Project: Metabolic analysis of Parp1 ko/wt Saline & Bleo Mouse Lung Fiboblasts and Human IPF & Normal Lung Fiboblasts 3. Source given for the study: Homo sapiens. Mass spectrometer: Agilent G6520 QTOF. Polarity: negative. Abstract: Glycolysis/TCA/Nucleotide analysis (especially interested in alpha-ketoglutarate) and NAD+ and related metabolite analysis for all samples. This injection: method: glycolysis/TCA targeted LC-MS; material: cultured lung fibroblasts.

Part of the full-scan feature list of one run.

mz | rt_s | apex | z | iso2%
167.107 | 292 | 2.4e3 | - | -
353.189 | 292 | 2.3e3 | 1 | -
241.081 | 292 | 1.9e3 | - | -
359.225 | 292 | 1.8e3 | - | -
421.226 | 292 | 1.6e3 | - | -
793.525 | 292 | 9.6e2 | - | -
337.222 | 292 | 8.1e2 | - | -
267.223 | 293 | 1.9e3 | - | -
345.009 | 293 | 8.3e2 | - | -
181.061 | 294 | 2.1e3 | - | -
309.275 | 294 | 1.8e3 | - | -
308.238 | 294 | 1.6e3 | - | -
243.069 | 295 | 3.1e3 | - | -
114.030 | 295 | 1.6e3 | - | -
228.078 | 295 | 1.0e3 | - | -
241.083 | 296 | 1.9e3 | - | -
229.192 | 296 | 1.3e3 | - | -
176.043 | 296 | 1.0e3 | - | -
221.152 | 297 | 1.7e3 | - | -
278.916 | 297 | 1.4e3 | - | -
151.053 | 297 | 8.8e2 | - | -
379.243 | 298 | 2.8e3 | 1 | -
211.170 | 298 | 2.2e3 | - | -
243.194 | 298 | 1.7e3 | - | -
171.101 | 298 | 1.1e3 | - | -
229.187 | 298 | 1.0e3 | - | -
71.014 | 298 | 1.0e3 | - | -
214.188 | 299 | 1.2e3 | - | -
337.228 | 299 | 1.1e3 | - | -
247.040 | 299 | 1.0e3 | - | -
238.151 | 299 | 9.9e2 | - | -
636.193 | 299 | 9.2e2 | - | -
333.266 | 299 | 8.2e2 | - | -
472.178 | 300 | 3.8e3 | - | -
335.222 | 300 | 2.4e3 | - | -
298.245 | 300 | 1.9e3 | - | -
309.173 | 300 | 1.5e3 | - | -
279.038 | 300 | 1.2e3 | - | -
539.138 | 301 | 3.0e3 | - | -
125.020 | 301 | 3.0e3 | - | -
